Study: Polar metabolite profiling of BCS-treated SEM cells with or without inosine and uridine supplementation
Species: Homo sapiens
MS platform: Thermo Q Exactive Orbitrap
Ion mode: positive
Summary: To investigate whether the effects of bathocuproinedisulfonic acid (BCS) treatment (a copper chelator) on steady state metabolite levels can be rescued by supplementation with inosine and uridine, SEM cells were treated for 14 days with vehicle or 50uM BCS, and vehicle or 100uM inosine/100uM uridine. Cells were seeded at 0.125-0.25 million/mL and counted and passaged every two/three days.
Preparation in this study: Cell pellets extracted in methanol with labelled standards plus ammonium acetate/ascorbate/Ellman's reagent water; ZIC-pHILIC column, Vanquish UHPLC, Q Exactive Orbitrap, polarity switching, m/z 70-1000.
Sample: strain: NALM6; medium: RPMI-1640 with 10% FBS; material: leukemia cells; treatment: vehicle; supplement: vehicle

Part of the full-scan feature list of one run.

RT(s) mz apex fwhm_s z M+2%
564 291.082 5.2e5 15 - -
564 234.060 3.5e5 24 - -
564 270.058 2.1e5 15 - -
564 390.063 2.0e5 39 - -
564 100.039 1.8e5 48 - -
564 219.057 1.8e5 40 - -
564 361.076 1.6e5 21 - -
564 142.050 1.3e5 21 - -
564 233.015 1.1e5 12 - -
565 262.103 6.3e5 18 - -
565 288.071 5.3e5 14 - -
565 337.087 4.1e5 17 - -
565 472.129 3.7e5 37 - -
565 335.097 3.4e5 23 - -
565 184.057 2.1e5 15 - -
565 433.095 1.9e5 65 - -
565 123.100 1.7e5 144 - -
565 141.041 1.5e5 16 - -
565 310.076 1.4e5 6 - -
565 172.116 1.1e5 30 - -
566 204.050 6.3e5 14 - -
566 184.141 3.5e5 8 - -
566 266.087 3.5e5 52 - -
566 314.107 3.1e5 44 - -
566 352.320 3.0e5 197 - -
566 336.326 2.8e5 172 - -
566 379.027 2.1e5 19 - -
566 444.079 1.9e5 9 - -
566 444.134 1.6e5 57 - -
566 449.034 1.5e5 8 - -
566 401.070 1.3e5 41 - -
566 168.029 1.3e5 9 - -
566 187.021 1.2e5 12 - -
566 131.118 8.9e4 8 - -
567 314.074 6.8e5 14 - -
567 412.389 2.1e5 48 - -
567 244.045 1.4e5 22 - -
567 164.128 1.4e5 44 - -
567 225.039 1.3e5 7 - -
569 221.077 5.6e5 15 - -
569 264.071 3.8e5 42 - -
569 391.086 1.6e5 44 - -
570 232.014 5.6e5 13 - -
570 236.076 4.1e5 22 - -
570 186.062 2.2e5 16 - -
570 273.071 1.8e5 15 - -
570 250.056 1.3e5 7 - -
570 295.211 1.3e5 59 - -
570 91.054 1.2e5 153 - -
570 708.487 1.1e5 16 - -
571 277.103 9.0e5 7 - -
571 249.108 5.6e5 8 - -
571 247.092 4.3e5 8 - -
571 213.087 2.3e5 8 - -
571 320.080 2.1e5 8 - -
571 209.003 1.5e5 22 - -
571 297.100 1.4e5 14 - -
571 217.082 1.4e5 17 - -
571 366.102 1.2e5 12 - -
571 324.059 1.2e5 13 - -
571 163.112 1.0e5 19 - -
572 812.614 8.8e4 21 - -
573 283.175 1.2e5 16 - -
573 413.021 1.0e5 26 - -
573 232.140 1.0e5 7 - -
573 747.608 9.8e4 28 - -
573 314.146 9.7e4 8 - -
574 338.076 5.3e5 16 - -
574 184.005 3.0e5 10 - -
574 410.373 1.5e5 49 - -
574 212.032 9.6e4 8 - -
574 147.029 9.3e4 13 - -
574 844.435 9.3e4 31 - -
575 235.112 1.4e5 20 - -
575 145.050 1.2e5 10 - -
575 194.066 9.8e4 27 - -
577 357.055 5.6e5 14 - -
577 184.049 5.6e5 17 - -
577 243.026 3.6e5 24 - -
577 188.092 1.5e5 122 - -
577 143.045 9.2e4 21 - -
577 189.196 9.0e4 30 - -
578 248.087 3.7e5 21 - -
578 283.018 2.9e5 26 - -
578 303.068 2.0e5 20 - -
578 411.113 1.4e5 17 - -
578 146.165 1.3e5 50 - -
578 290.145 1.2e5 10 - -
578 166.086 9.8e4 29 - -
579 478.083 1.4e5 36 - -
580 246.061 3.1e5 44 - -
580 721.505 2.7e5 188 1 -
580 492.008 1.4e5 27 - -
580 256.175 1.3e5 71 - -
580 667.121 1.1e5 16 - -
580 172.141 1.1e5 21 - -
580 128.143 1.0e5 203 - -
580 518.257 1.0e5 27 - -
580 214.099 8.5e4 16 - -
580 366.103 7.9e4 12 - -
581 457.303 3.3e5 343 - -
581 263.054 1.2e5 24 - -
582 447.074 2.0e5 59 - -
582 408.113 1.8e5 42 - -
582 460.110 1.2e5 17 - -
582 340.027 1.0e5 19 - -
582 414.124 9.1e4 7 - -
582 513.977 7.8e4 9 - -
584 319.063 6.8e5 46 - -
584 312.092 3.0e5 42 - -
584 598.000 2.5e5 38 - -
584 442.099 2.4e5 42 - -
584 247.042 1.3e5 22 - -
584 175.148 1.1e5 16 - -
584 477.368 8.7e4 10 - -
584 570.457 8.7e4 20 - -
584 233.046 8.5e4 6 - -
584 548.504 7.1e4 12 - -
585 371.315 8.6e4 17 - -
585 396.394 8.2e4 13 - -
585 171.040 7.7e4 12 - -
586 303.082 4.5e5 6 - -
586 384.076 3.7e5 9 - -
586 868.137 1.8e5 20 - -
587 461.358 8.1e5 342 - -
587 223.075 2.0e5 22 - -
587 431.079 1.6e5 35 - -
587 361.037 1.5e5 23 - -
587 445.382 1.4e5 38 - -
587 156.102 9.8e4 9 - -
587 358.367 9.7e4 23 - -
587 506.257 8.3e4 8 - -
587 152.057 7.7e4 10 - -
588 188.176 3.5e5 159 - -
588 263.050 8.2e4 8 - -
588 189.051 7.8e4 8 - -
589 317.047 7.2e5 16 1 -
589 347.071 4.7e5 27 - -
589 329.061 3.4e5 22 - -
589 369.053 3.2e5 14 - -
589 244.079 3.2e5 14 - -
589 230.027 3.0e5 23 - -
589 234.077 2.5e5 34 - -
589 245.026 1.6e5 14 - -
589 261.037 1.2e5 30 - -
589 333.021 1.0e5 10 - -
589 681.482 6.6e4 12 - -
591 214.032 3.9e5 24 - -
591 184.065 3.7e5 28 - -
591 192.987 1.3e5 14 - -
591 327.032 1.2e5 17 - -
591 213.160 9.9e4 23 - -
591 264.047 9.5e4 15 - -
591 237.196 8.7e4 21 - -
591 315.011 7.7e4 7 - -
592 289.053 7.6e5 26 - -
592 444.379 4.9e5 333 - -
592 299.037 4.4e5 12 - -
592 303.082 3.7e5 6 - -
592 389.130 2.4e5 13 - -
592 172.061 8.4e4 9 - -
593 415.084 1.0e5 12 - -
593 243.061 9.8e4 17 - -
593 449.337 9.8e4 24 - -
593 141.066 8.5e4 17 - -
593 314.146 8.3e4 145 - -
593 322.295 8.1e4 10 - -
593 110.071 7.6e4 10 - -
593 286.249 7.5e4 13 - -
594 277.055 5.1e5 20 - -
594 345.042 4.7e5 15 - -
594 462.362 2.3e5 229 - -
594 184.138 1.4e5 5 - -
594 463.071 1.2e5 17 - -
594 500.023 1.1e5 17 - -
594 404.060 1.0e5 17 - -
595 318.081 3.6e5 16 - -
595 363.032 3.4e5 15 - -
595 489.085 2.8e5 20 - -
595 281.026 1.7e5 10 - -
595 230.175 1.1e5 158 - -
595 188.128 8.2e4 21 - -
595 128.107 6.6e4 8 - -
596 366.066 5.1e5 16 - -
596 424.108 1.1e5 48 - -
596 187.071 1.1e5 10 - -
596 276.155 1.0e5 16 - -
596 130.123 9.8e4 93 - -
596 315.174 8.4e4 7 - -
598 205.082 4.8e5 15 - -
598 273.037 1.6e5 16 - -
598 228.050 1.5e5 49 - -
598 131.118 1.4e5 69 - -
598 504.965 1.1e5 17 - -
598 212.056 9.6e4 16 - -
598 414.124 9.6e4 12 - -
598 199.144 9.6e4 34 - -
598 383.129 9.3e4 8 - -
598 155.107 8.4e4 13 - -
598 116.034 7.5e4 7 - -
